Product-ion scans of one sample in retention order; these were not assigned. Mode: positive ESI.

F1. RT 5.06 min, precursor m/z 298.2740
98.0124:113 107.0832:157 133.0975:72 142.1579:357 143.1625:50 164.9572:110 171.1547:72 172.1381:110 174.0380:72 176.9296:88 190.1742:50 192.9757:94 222.9429:88 236.9880:69 238.1463:94 250.9483:47 257.0841:60 258.0142:97 269.1205:75 280.2686:56 281.2680:56 298.2762:999

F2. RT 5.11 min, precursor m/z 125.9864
84.9595:999 97.0275:91 102.9699:61 114.0276:96 115.0301:447 115.1468:135 120.9654:91 124.0362:104

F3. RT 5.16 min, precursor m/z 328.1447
128.0614:132 140.0163:104 192.0745:97 197.0358:104 213.0037:153 228.9983:97 231.0209:104 238.1089:239 239.1203:125 245.1211:132 246.1235:87 268.1205:208 284.1424:97 285.1171:111 287.0394:83 290.0625:125 293.9830:153 298.1384:621 300.0251:97 307.0029:87 312.2330:132 328.1457:999

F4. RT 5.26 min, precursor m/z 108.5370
87.0031:223 87.5059:123 89.5074:123 96.0062:111 97.4464:52 98.5107:999

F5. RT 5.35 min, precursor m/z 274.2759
85.1003:58 90.0873:40 97.1041:38 102.0499:27 103.0201:33 183.0185:48 187.0313:37 217.0177:58 226.0843:33 229.9900:33 239.0506:45 241.2264:33 242.1286:25 249.9745:50 256.2660:95 262.1028:53 270.9719:47 274.2738:999

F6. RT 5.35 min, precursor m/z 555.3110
85.0294:115 115.9753:72 122.0271:61 173.0331:72 235.1010:59 274.1075:100 276.9372:61 333.2174:89 378.9944:65 408.2179:56 429.9659:65 443.9760:65 447.7078:80 451.1396:76 460.0894:63 460.3416:74 471.6757:72 493.1190:72 508.4419:80 541.3987:80 551.9609:67 555.3093:999

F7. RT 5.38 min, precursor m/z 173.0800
88.0051:60 102.9729:71 131.9318:122 132.0087:147 133.9302:60 143.9998:106 147.0045:81 150.0140:999 155.0398:98 156.0819:60 162.0099:62 169.9465:57

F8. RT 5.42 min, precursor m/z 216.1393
95.0825:70 100.9898:57 123.0835:93 129.0708:78 133.9243:72 143.0742:60 147.9905:36 160.0866:62 160.1110:70 165.0028:93 172.0744:135 182.1839:34 193.0019:83 193.9703:65 197.1940:54 216.1381:999

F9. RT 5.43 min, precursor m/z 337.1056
82.9486:73 101.0924:77 171.1188:87 223.9327:66 231.9399:63 250.9685:66 271.0411:70 274.8470:97 274.9830:77 292.8916:94 300.9208:111 304.8464:63 305.7760:139 308.3809:157 308.9613:129 313.1822:63 313.2098:101 316.0223:66 321.9643:70 328.4082:59 331.2225:73 337.1058:999

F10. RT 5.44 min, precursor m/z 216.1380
97.9942:89 100.9933:50 119.0056:69 132.0778:33 133.9280:72 135.9259:33 151.9439:42 157.0187:53 171.1307:66 174.9567:80 174.9928:66 181.0124:75 182.9486:61 184.9857:66 188.1417:94 191.9339:47 201.0276:127 210.9897:77 216.1379:999

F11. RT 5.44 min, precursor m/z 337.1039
79.0228:207 80.9451:106 151.0111:187 151.0969:96 174.9104:101 201.0079:96 207.0000:131 210.0019:192 221.0030:106 223.0417:121 225.0373:106 231.8624:121 243.0706:96 265.0394:131 266.9531:106 267.0344:106 275.0534:136 278.0186:111 278.0934:247 281.1440:151 328.6584:121 337.1053:999

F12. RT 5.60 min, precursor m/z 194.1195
122.0374:56 129.9769:116 130.1637:49 135.0433:90 137.0113:49 170.9682:97 185.0240:153 191.1323:79 191.9997:109 192.1773:79 194.1190:999

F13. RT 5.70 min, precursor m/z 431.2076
83.0516:44 111.0459:71 129.0546:54 133.0661:999 134.0699:126 151.0739:53 297.1317:299 413.3036:43 429.2928:89

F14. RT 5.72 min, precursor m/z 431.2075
83.0483:42 111.0449:40 119.0852:71 129.0560:103 133.0645:999 134.0661:80 151.0766:121 240.1267:41 261.0980:55 297.1323:348 298.1362:76 429.2870:105

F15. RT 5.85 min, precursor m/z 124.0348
105.0145:999 121.0304:735

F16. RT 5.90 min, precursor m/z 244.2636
128.9520:78 154.9444:147 156.8954:32 166.0124:92 189.0267:92 189.1132:95 202.2216:75 211.9799:75 217.0596:95 224.1261:69 226.1654:35 226.2533:46 227.1670:101 227.1997:52 244.2666:999

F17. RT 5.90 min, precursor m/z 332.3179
127.0365:36 135.0100:56 149.0648:60 150.1075:36 184.0722:56 197.8870:42 230.1313:51 239.1315:56 259.0009:49 259.0295:47 260.9973:65 261.0421:94 270.1396:43 270.2727:109 288.1983:45 290.9608:54 295.0761:60 299.9794:63 308.0047:58 314.3004:49 321.9999:71 332.3151:999

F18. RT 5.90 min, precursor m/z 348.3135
131.0039:61 136.0603:52 151.0864:52 162.1118:52 163.0789:70 165.9867:73 166.1070:75 214.9641:68 222.1150:54 235.0675:54 240.9923:56 248.0067:80 256.2654:197 257.0151:91 266.9363:63 286.8815:61 288.2003:68 306.9561:54 312.2784:54 318.1714:115 338.9851:56 348.3117:999

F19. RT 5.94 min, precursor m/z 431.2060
119.0842:109 123.0797:46 133.0657:999 134.0666:118 136.9755:44 151.0746:59 181.0631:40 215.0170:44 279.1253:99 297.1300:245 298.1349:47

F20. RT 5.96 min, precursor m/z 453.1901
135.0807:76 148.0017:51 213.9734:56 253.0490:51 274.9754:43 303.1194:52 319.1142:86 325.0419:45 337.2374:76 339.2112:47 373.9673:60 379.0096:52 387.9594:43 393.9545:68 397.4382:86 402.9787:51 405.2510:52 409.0853:45 409.1826:52 443.0237:74 451.2700:47 453.1900:999

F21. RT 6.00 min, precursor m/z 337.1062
101.0969:107 167.0742:91 186.9708:91 220.9858:83 248.9682:91 250.1496:130 260.9657:115 271.1969:126 279.0910:71 295.0792:71 295.1141:103 304.1400:99 313.9279:83 314.9343:63 321.2140:99 327.0733:99 330.9181:75 331.2209:118 333.1970:91 334.3783:71 335.2139:146 337.1063:999

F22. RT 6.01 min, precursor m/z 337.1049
130.9999:115 143.9983:97 170.9709:106 203.1063:71 226.0490:97 237.9721:195 258.1545:168 271.1739:177 275.1046:80 282.9674:133 289.0572:133 294.0421:146 294.9067:93 299.0061:49 302.1843:88 302.2081:93 306.9991:133 309.0999:102 313.2113:106 337.1057:999

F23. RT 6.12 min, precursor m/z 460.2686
119.0848:999 120.0830:82 129.0582:108 135.0822:333 143.0868:40 147.0660:81 189.1455:48 200.1257:62 281.1398:155 295.1177:69 299.0886:40 317.0819:60 409.0084:77 412.4434:43 415.2108:632 416.2161:101 417.2203:47 460.2691:416

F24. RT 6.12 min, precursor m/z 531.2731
81.0687:59 114.0684:59 118.0854:68 119.0863:999 120.0878:94 133.0596:125 135.0812:92 146.0237:61 175.9377:70 235.1551:94 307.1083:129 386.2186:75 397.2105:149 415.2108:107 437.1925:283 438.1053:66 438.1878:127 446.1717:72 471.1687:90 511.0369:59 516.1443:66 531.2684:153

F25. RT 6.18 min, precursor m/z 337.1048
158.9980:130 177.0127:135 209.0277:95 211.9973:110 216.9922:100 220.1965:105 237.1434:110 243.1418:110 261.9490:155 269.0471:85 269.9839:210 283.9446:150 288.9247:120 300.0748:110 303.0350:110 308.9235:85 312.0022:115 321.1792:145 326.9713:90 331.2177:200 335.2010:230 337.1045:999

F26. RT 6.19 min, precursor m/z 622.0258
227.9197:25 273.9502:33 316.9666:33 331.9532:27 353.9545:49 379.0281:28 413.9866:52 437.1896:35 463.9865:31 474.5359:27 476.0076:48 478.5011:46 485.1712:47 498.4400:28 511.5156:33 540.0068:109 546.9848:31 549.8828:28 556.7285:34 577.8571:36 618.3630:51 622.0261:999

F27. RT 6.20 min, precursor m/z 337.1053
129.0556:69 139.9994:60 151.0952:63 183.0231:116 218.9032:60 219.9623:81 230.9626:69 236.9725:60 253.9985:78 274.9697:69 278.9931:72 284.9993:66 301.9347:72 304.1624:83 313.9047:75 315.8688:113 319.2829:60 328.3225:95 331.2134:98 335.2185:72 335.2678:66 337.1039:999

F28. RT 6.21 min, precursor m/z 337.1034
133.1011:67 135.0082:37 153.0513:50 160.9607:64 172.0204:50 179.1069:87 225.9582:117 225.9849:107 229.1146:84 244.2170:60 258.9693:94 261.9878:67 267.1460:64 284.9868:84 285.9901:80 286.9723:70 299.1720:121 309.3513:114 313.2155:104 331.9763:60 337.1057:999

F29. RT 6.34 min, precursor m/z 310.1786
99.0441:75 136.9974:64 190.9132:79 191.0283:207 200.8621:102 209.9279:75 218.1839:49 222.0114:140 225.0215:94 235.0251:41 236.9806:124 241.0030:136 242.1906:204 243.2106:121 252.1121:68 268.8212:60 288.2339:117 293.8458:64 310.1782:999

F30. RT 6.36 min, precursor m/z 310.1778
158.9524:116 183.0408:83 184.0721:79 217.1603:41 217.8697:83 218.8695:83 221.0054:68 224.9676:124 227.9981:113 246.9548:90 256.0485:75 257.0032:113 260.9978:94 262.0188:116 273.1879:83 275.1882:98 277.1787:120 284.9442:94 295.1853:75 310.1808:999

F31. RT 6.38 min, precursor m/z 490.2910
86.0961:138 104.1057:430 176.9794:85 184.0835:67 240.0930:80 285.2478:123 286.2465:74 319.1243:74 352.9291:71 363.1590:67 394.1273:76 395.8106:69 396.7290:118 404.8351:85 409.3355:85 423.1031:67 431.2139:596 442.1028:69 447.6864:67 487.2835:185 487.7795:89 490.2943:999

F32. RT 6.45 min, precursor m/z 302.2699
88.0760:333 89.0618:65 106.0855:392 113.1339:150 137.1334:56 154.0934:96 194.8934:79 203.0598:68 237.0306:85 241.2178:316 242.2215:62 243.2241:79 258.2491:73 265.2505:59 267.9761:90 269.0706:119 282.2123:90 284.2643:119 285.2740:76 287.1984:76 290.1653:87 302.2668:999

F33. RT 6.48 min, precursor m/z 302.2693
84.9435:56 88.0783:514 106.0843:203 107.0884:92 117.0642:98 140.9069:59 181.1989:111 184.9363:105 185.0838:138 185.1336:108 220.9989:98 233.7642:56 241.1718:62 241.2168:180 242.2256:85 252.2211:56 256.2622:69 279.0757:118 282.2799:82 284.2563:56 298.0928:65 302.2660:999

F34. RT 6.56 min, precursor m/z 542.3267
104.1058:260 124.9987:216 125.0199:142 184.0759:999 238.9120:114 314.8974:150 337.0432:161 436.7242:208 466.6708:130 474.0039:118 481.2279:212 490.2190:114 498.4946:307 498.9942:244 499.1623:142 504.4584:201 506.2094:271 507.4983:425 507.9915:118 510.2559:169 540.3031:405 542.3196:787

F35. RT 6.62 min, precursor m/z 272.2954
133.0665:66 147.0011:39 172.9558:37 183.0095:50 184.0747:81 187.0636:39 191.0465:33 196.9239:39 215.9454:33 220.9166:70 230.0000:54 235.0921:43 236.0691:50 241.0990:49 256.0103:43 272.2961:999

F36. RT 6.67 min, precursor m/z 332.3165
85.0488:55 93.0714:42 102.0561:81 118.0886:47 122.0813:119 123.0850:32 146.0245:39 146.9948:45 149.0579:44 166.9774:50 174.9125:42 239.0414:34 240.0929:37 243.0863:37 255.0327:34 269.1198:30 272.0945:37 284.2997:84 313.1788:35 320.0898:40 330.3039:32 332.3184:999

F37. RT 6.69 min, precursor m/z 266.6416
83.0866:336 104.1080:228 131.0096:376 135.1141:208 139.0280:267 154.9445:297 166.0604:376 183.0159:267 184.0744:999 190.9717:198 193.0070:188 208.1288:376 210.9608:307 211.0168:237 216.9849:326 219.0942:336 228.9853:277 230.1347:326 236.0905:574 241.8960:326 242.2956:218 247.2121:307

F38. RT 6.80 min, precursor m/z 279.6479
93.0708:305 104.1067:999 112.9903:389 125.0006:930 149.0208:402 161.1355:361 174.9495:305 179.0241:333 184.0734:680 190.9637:500 205.0323:389 210.9670:291 218.1074:375 221.1266:278 228.9746:721 238.9779:333 240.0982:846 241.1057:305 252.1377:416 257.1457:333 261.0359:389 264.2696:333

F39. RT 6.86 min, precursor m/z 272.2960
80.9466:50 136.9325:113 139.1116:53 174.9545:33 200.1439:50 202.9717:103 205.0685:75 206.9520:60 214.9609:83 229.0604:40 246.1240:70 255.2883:50 272.2936:999

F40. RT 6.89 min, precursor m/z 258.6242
95.0842:416 97.0660:333 119.0351:277 119.0843:291 136.9194:277 146.9875:250 172.9501:638 173.1472:347 173.9640:527 182.9716:333 183.0267:513 190.9287:430 190.9596:333 205.0905:388 208.9714:388 210.9725:999 228.9789:208 240.0904:347 240.1876:319 240.2429:375 246.9565:416 252.8850:236

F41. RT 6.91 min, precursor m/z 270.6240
105.0002:353 118.9192:247 136.9259:811 141.1257:317 151.1496:270 154.9407:940 167.0220:247 172.9246:282 172.9512:282 190.9668:999 203.0591:400 209.0466:259 215.1801:235 215.9913:223 216.9813:235 219.0616:341 228.9793:247 230.9946:270 233.1234:470 242.1920:282 246.9945:505 255.2329:306

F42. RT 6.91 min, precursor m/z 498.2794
85.1009:43 98.9854:55 119.0872:62 123.1184:41 129.0577:79 171.1196:43 184.0736:59 203.1821:66 216.0617:86 269.2357:82 287.2384:43 313.2726:999 314.2749:189 330.2784:95 361.2098:42 361.2726:797 457.2329:84 479.1953:48 484.2799:400

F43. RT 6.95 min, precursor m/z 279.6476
86.0957:84 104.1061:402 105.1120:82 112.9910:94 118.9176:147 130.9926:161 136.9316:171 141.0341:77 149.0477:84 167.0439:166 174.9595:96 180.9644:116 184.0753:999 190.9614:171 198.9702:94 216.9794:113 228.9789:234 239.0022:89 240.0912:87 241.1053:96 250.1168:87 258.0436:142

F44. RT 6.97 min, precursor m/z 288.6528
81.0698:977 86.0976:912 112.9858:956 136.9319:717 145.1044:608 152.9080:586 184.0718:999 189.0416:608 193.0317:608 194.0098:717 196.9261:695 220.9811:695 228.9792:586 240.0940:825 246.0615:869 247.1323:630 249.0021:608 256.0149:608 256.1098:608 275.1072:608 282.0251:695 287.1344:782

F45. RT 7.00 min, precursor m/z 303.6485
104.1079:968 131.0067:999 165.9908:749 170.0948:531 190.9606:780 193.0529:500 210.9691:656 215.1780:749 216.9563:593 223.0715:687 228.9769:656 264.0322:780 271.9796:624 283.0240:656 284.2996:780 288.9375:656 301.1457:937

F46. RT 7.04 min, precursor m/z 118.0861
117.9589:65 118.0854:999 118.1210:28 118.4187:23

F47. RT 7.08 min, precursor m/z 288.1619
86.0940:204 104.1113:107 112.9921:114 124.9971:522 180.9618:152 184.0715:629 185.0740:104 198.9645:228 216.9787:162 228.9753:114 232.1708:111 236.9800:107 240.1011:999 246.7556:100 246.9897:142 255.1228:121 258.0549:111 267.7809:124 268.2910:145 270.8029:135 277.1504:491 286.1560:211

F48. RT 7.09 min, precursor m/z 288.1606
104.1105:163 106.0524:138 124.9791:109 125.0019:196 136.9314:468 154.9402:410 167.0440:150 169.0444:142 172.9527:113 184.0722:999 191.0336:117 203.9325:171 210.9641:171 213.1684:113 240.0964:527 251.0400:125 268.1514:134 269.1282:121 272.1172:142 277.1507:940 278.1566:117 286.0968:130

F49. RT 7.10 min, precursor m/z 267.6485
86.0984:170 88.0371:285 112.9933:126 118.9226:241 124.9935:285 136.9257:181 158.0285:209 162.9454:137 178.0500:225 178.0816:154 181.0319:340 184.0736:999 195.1091:143 195.1759:154 198.9645:126 216.9811:159 228.9831:187 229.9774:132 240.0324:115 240.1055:258 243.0349:115 258.0287:269

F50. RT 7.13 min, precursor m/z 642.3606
122.0573:98 140.0695:145 152.0716:101 170.0836:44 188.0914:261 189.0955:51 206.1036:73 220.0319:48 276.0598:44 339.2909:472 340.1847:43 340.2947:251 341.2993:59 454.2938:43 540.3099:126 558.3220:298 559.3283:84 606.3420:169 616.7720:41 624.3567:172 625.3565:175 642.3605:999

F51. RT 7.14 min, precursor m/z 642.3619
122.0595:63 140.0721:53 152.0721:160 170.0826:64 188.0920:387 189.0952:67 206.0944:40 220.0367:54 294.0748:122 339.2328:29 339.2903:680 340.2928:154 540.3206:117 558.3169:220 559.3141:66 606.3456:147 607.3486:60 624.3537:205 625.3499:52 642.3608:999

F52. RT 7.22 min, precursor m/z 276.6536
104.0936:440 118.9204:440 131.0064:519 139.0309:440 151.0501:400 154.9382:619 158.0404:420 172.9517:420 181.9643:380 190.9646:519 192.0740:559 192.9620:519 196.9415:599 198.9633:999 219.0612:759 221.1182:460 226.0260:440 240.0103:480 240.1112:639 260.0071:500 268.1498:440 275.1281:500

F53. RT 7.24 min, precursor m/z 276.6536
86.0955:327 104.1057:999 118.9198:362 136.9104:362 136.9290:500 139.0302:586 154.9412:551 157.9711:534 162.9327:327 167.0407:740 172.9529:344 180.9869:551 184.0677:362 195.9665:500 198.9521:465 234.9845:603 240.0981:982 244.0214:500 246.9908:758 261.7289:379 267.8779:465 271.0703:344

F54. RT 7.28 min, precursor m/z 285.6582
85.1072:246 104.1072:384 112.9914:138 148.1128:239 149.0138:145 180.9637:275 181.0280:210 184.0725:796 184.2019:195 185.0836:195 192.9551:159 198.9717:304 224.9402:181 231.9565:166 240.1042:181 254.9952:290 258.0299:159 261.9876:159 268.1520:290 275.0092:152 276.8751:239 277.1532:999

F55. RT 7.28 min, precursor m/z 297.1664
109.0988:510 136.9279:312 154.9376:416 176.9386:260 183.1723:260 184.0727:687 214.9456:239 216.9434:229 216.9795:562 227.9342:229 243.9944:260 254.0127:354 256.0026:562 258.0136:343 263.9654:229 270.9971:250 272.9774:302 277.1555:999 279.0461:354 286.1592:302 294.1479:958 297.1696:489

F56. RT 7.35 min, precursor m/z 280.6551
86.0996:172 88.0372:510 104.1051:242 110.9989:187 118.9200:242 125.0000:449 136.9299:792 154.9421:494 163.0286:131 165.0295:126 172.9532:928 174.9002:161 180.9537:177 181.0307:348 184.0527:187 184.0764:328 190.9629:691 228.9806:580 240.1016:999 246.9845:318 259.8486:161 261.1787:151

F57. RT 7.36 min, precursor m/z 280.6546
87.0636:145 88.0402:638 118.9189:230 136.9319:999 139.0339:150 149.0302:155 154.9401:750 166.0644:160 172.9521:356 178.0368:174 180.9543:370 184.0755:295 190.9627:324 198.9656:174 210.9720:197 228.9803:793 240.0978:628 242.2796:197 246.9861:192 265.0137:277 269.1383:868 270.1494:272

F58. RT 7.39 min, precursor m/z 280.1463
118.9203:283 120.9377:62 136.9319:921 154.9423:418 172.9498:487 175.1092:65 179.9549:69 190.9653:503 192.9561:238 210.9671:323 214.9645:60 223.1826:69 228.9785:948 246.9895:403 251.1383:71 259.8413:96 260.1357:314 260.8755:69 263.0243:73 269.1378:999 278.2147:65 280.1494:205

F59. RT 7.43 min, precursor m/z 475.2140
97.1010:57 109.1051:46 136.9306:64 154.9442:70 155.0127:44 192.9550:45 210.9712:40 308.2972:206 339.1943:49 339.2895:999 462.3002:112 475.2097:371

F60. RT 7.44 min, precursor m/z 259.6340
121.0124:205 136.9290:373 154.9400:738 156.9760:205 161.0961:271 172.9534:999 190.9290:233 190.9615:625 192.9514:280 197.9872:233 201.1284:252 210.9757:215 214.9863:177 215.2211:308 215.9957:205 222.1550:280 223.0394:271 228.9800:280 231.0027:299 243.0918:224 246.9935:420 247.1292:215

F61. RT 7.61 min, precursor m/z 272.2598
81.0721:90 85.0278:69 118.9199:149 136.9328:107 148.0387:76 154.9413:114 172.9571:73 206.9228:69 210.9661:52 213.9781:66 218.9980:93 229.9422:41 232.9701:73 235.2031:90 238.0269:83 238.9996:100 240.0537:80 244.2715:107 254.2540:204 263.8264:97 272.2617:999

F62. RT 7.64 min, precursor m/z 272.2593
95.0862:43 99.1151:44 131.0043:33 136.9301:128 147.1248:35 152.8194:60 190.9642:46 192.9517:26 193.9751:51 198.9674:31 228.9787:24 238.0945:33 238.9628:35 240.1517:32 244.2632:56 246.9916:28 251.8118:44 253.2130:26 255.2307:31 256.2656:29 267.9961:40 272.2603:999

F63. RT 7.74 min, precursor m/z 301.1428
76.9297:117 86.0594:78 97.0996:74 113.0624:129 119.0850:82 125.9977:94 133.0501:47 161.1308:74 172.9505:98 181.0202:78 182.9730:66 198.1952:55 208.9393:117 210.0387:101 222.9991:66 223.9938:70 237.7363:62 282.2875:129 293.1610:70 299.3171:98 301.1436:999

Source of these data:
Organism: Mus musculus
Mass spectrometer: Bruker impact HD (Q-TOF)
Sample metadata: time: embryonic day 17.5; material: fetal intestine
Title: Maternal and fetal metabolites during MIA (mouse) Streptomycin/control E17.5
